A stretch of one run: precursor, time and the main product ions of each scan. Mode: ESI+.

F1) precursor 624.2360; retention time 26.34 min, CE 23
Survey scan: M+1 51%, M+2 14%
69.5561(53%)|70.3769(47%)|113.7765(48%)|126.3827(55%)|131.4906(50%)|167.1335(51%)|202.0895(100%)|574.3544(52%)

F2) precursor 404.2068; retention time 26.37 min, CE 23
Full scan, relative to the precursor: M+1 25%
76.8819(89%)|79.0137(90%)|88.9782(100%)|177.0289(93%)|227.0689(82%)

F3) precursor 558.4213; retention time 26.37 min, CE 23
135.1108(90%)|218.8905(97%)|372.7521(100%)|461.8684(86%)

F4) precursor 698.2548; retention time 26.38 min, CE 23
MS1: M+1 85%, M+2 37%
74.0376(56%)|177.7899(62%)|207.0104(62%)|228.9708(91%)|253.0792(69%)|339.9040(61%)|369.1214(100%)|547.0730(66%)|587.3790(70%)|624.2932(75%)

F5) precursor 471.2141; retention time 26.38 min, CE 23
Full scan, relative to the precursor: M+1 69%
56.9589(7%)|118.8483(6%)|154.0736(6%)|228.9652(8%)|369.2086(7%)|376.6692(7%)|471.2144(100%)

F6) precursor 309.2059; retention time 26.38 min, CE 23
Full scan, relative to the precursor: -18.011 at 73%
62.0120(99%)|226.8615(90%)|228.1661(100%)|228.9665(85%)|284.1701(90%)

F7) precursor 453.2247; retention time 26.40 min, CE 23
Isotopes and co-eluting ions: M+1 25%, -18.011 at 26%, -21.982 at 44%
79.0373(12%)|89.0599(12%)|129.8629(12%)|228.9573(12%)|228.9709(21%)|453.2246(100%)

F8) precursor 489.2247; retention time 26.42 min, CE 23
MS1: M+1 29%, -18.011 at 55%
139.0296(2%)|183.0798(2%)|202.0781(14%)|203.0847(2%)|228.9634(2%)|418.9982(3%)|489.2256(100%)

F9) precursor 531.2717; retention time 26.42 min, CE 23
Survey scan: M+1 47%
81.8853(8%)|177.1436(6%)|202.0773(47%)|232.1114(6%)|274.0981(7%)|339.3990(6%)|407.2269(7%)|471.8264(7%)|531.2715(100%)

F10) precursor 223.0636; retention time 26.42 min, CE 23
98.1204(13%)|202.0773(95%)|203.0818(14%)|209.0109(12%)|223.0634(100%)

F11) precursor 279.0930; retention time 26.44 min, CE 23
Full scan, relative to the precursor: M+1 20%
87.0090(5%)|90.1203(5%)|173.1001(4%)|279.0931(100%)

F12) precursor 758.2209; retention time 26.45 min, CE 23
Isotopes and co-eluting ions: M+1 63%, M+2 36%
149.0451(9%)|167.0555(6%)|221.0848(16%)|225.0431(9%)|239.0951(24%)|281.0505(33%)|295.1036(7%)|299.0616(100%)|341.0185(8%)|355.0702(36%)|359.0287(44%)|415.0371(46%)|429.0883(69%)|503.1071(64%)

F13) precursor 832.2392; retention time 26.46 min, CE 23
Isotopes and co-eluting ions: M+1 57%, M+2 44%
107.8891(10%)|133.0862(12%)|150.0969(8%)|221.0847(17%)|239.0955(16%)|281.0517(12%)|299.0624(25%)|355.0696(100%)|359.0284(11%)|415.0363(10%)|429.0894(13%)|439.9193(10%)|591.7286(8%)|616.8852(9%)

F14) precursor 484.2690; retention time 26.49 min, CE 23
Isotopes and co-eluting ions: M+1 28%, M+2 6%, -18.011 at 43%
57.9452(7%)|62.0544(8%)|77.9285(7%)|78.0187(8%)|83.0125(7%)|108.8789(8%)|131.8880(8%)|133.0859(11%)|203.9992(8%)|228.9640(11%)|298.0571(8%)|366.6586(9%)|467.3582(13%)|484.2740(100%)

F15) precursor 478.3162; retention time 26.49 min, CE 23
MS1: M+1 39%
71.1037(76%)|88.9785(100%)|193.8206(75%)|228.9686(90%)|362.9572(80%)|447.6514(84%)

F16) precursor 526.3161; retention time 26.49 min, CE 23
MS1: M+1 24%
66.0488(57%)|84.0127(50%)|239.9861(64%)|327.2008(100%)|379.4230(56%)|449.9213(63%)

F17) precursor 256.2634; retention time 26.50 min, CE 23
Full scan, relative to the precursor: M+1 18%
256.2632(100%)

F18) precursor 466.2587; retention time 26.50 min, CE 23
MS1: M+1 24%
58.9835(86%)|63.0120(85%)|69.9597(84%)|113.0412(92%)|185.7832(91%)|220.7962(94%)|228.9671(93%)|378.4234(100%)|461.8900(87%)

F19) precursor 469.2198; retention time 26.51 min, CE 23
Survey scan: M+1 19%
54.4903(6%)|115.2755(7%)|144.9797(6%)|152.5239(5%)|161.7416(6%)|214.6445(6%)|336.5169(6%)|469.2193(100%)

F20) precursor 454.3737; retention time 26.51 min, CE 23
85.0061(91%)|154.0073(100%)|179.1494(89%)

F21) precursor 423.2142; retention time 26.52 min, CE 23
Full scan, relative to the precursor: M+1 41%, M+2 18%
79.9437(1%)|89.0597(2%)|228.9680(2%)|316.2323(1%)|372.9322(1%)|423.2138(100%)

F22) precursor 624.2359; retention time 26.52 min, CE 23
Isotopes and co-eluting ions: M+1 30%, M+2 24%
65.8657(100%)|77.6496(76%)|82.6525(84%)|85.4733(87%)|103.1973(85%)|114.8534(86%)|138.6812(87%)|464.4587(82%)

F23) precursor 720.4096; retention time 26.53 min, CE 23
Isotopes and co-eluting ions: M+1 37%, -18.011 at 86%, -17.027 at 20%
77.0980(100%)|80.9479(99%)|155.9191(100%)|172.8188(94%)|330.1766(93%)

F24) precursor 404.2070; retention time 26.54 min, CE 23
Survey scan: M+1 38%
71.0409(55%)|168.0921(51%)|202.0659(100%)|238.0531(52%)|326.3563(51%)|359.1762(48%)|392.0181(52%)|396.7144(54%)

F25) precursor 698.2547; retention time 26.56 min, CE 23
88.9783(64%)|292.2339(65%)|295.1042(100%)|369.1208(73%)|381.8480(66%)|448.9986(72%)|475.9720(64%)|543.2655(69%)|566.8739(74%)|595.3875(73%)

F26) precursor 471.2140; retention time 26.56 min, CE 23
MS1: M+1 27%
73.9246(2%)|88.9782(3%)|124.9254(3%)|228.9645(9%)|337.3261(2%)|452.8322(3%)|471.2134(100%)

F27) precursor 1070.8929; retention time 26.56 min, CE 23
165.9848(54%)|202.0894(100%)|204.1632(57%)|212.9297(59%)|306.0450(61%)|571.6620(58%)|626.7595(59%)|720.3202(63%)

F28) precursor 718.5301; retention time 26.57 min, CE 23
89.0599(88%)|118.8383(34%)|126.1138(39%)|133.0862(100%)|156.9032(33%)|176.0493(40%)|393.7351(37%)|564.6360(36%)|608.0900(37%)|633.4513(37%)|651.8383(39%)|718.5251(64%)

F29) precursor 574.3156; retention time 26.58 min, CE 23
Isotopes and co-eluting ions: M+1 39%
94.0550(57%)|115.0067(60%)|116.0297(58%)|165.1501(76%)|195.0114(53%)|202.0894(100%)|209.2403(54%)|263.0449(56%)|396.1278(57%)

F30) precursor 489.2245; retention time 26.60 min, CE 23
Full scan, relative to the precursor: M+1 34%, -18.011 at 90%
86.1192(2%)|88.9783(2%)|157.0416(2%)|168.9538(2%)|211.1617(2%)|228.9684(4%)|249.2869(2%)|433.4651(2%)|451.3230(2%)|489.2249(100%)

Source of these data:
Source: Homo sapiens
Acquired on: Thermo Orbitrap Exploris 240
Time: 48 hours post infection
Material: cultured fibroblast cells
Treatment: HCMV infection (TB40/E-GFP)
Strain: HFF-hTERT fibroblasts
Sample: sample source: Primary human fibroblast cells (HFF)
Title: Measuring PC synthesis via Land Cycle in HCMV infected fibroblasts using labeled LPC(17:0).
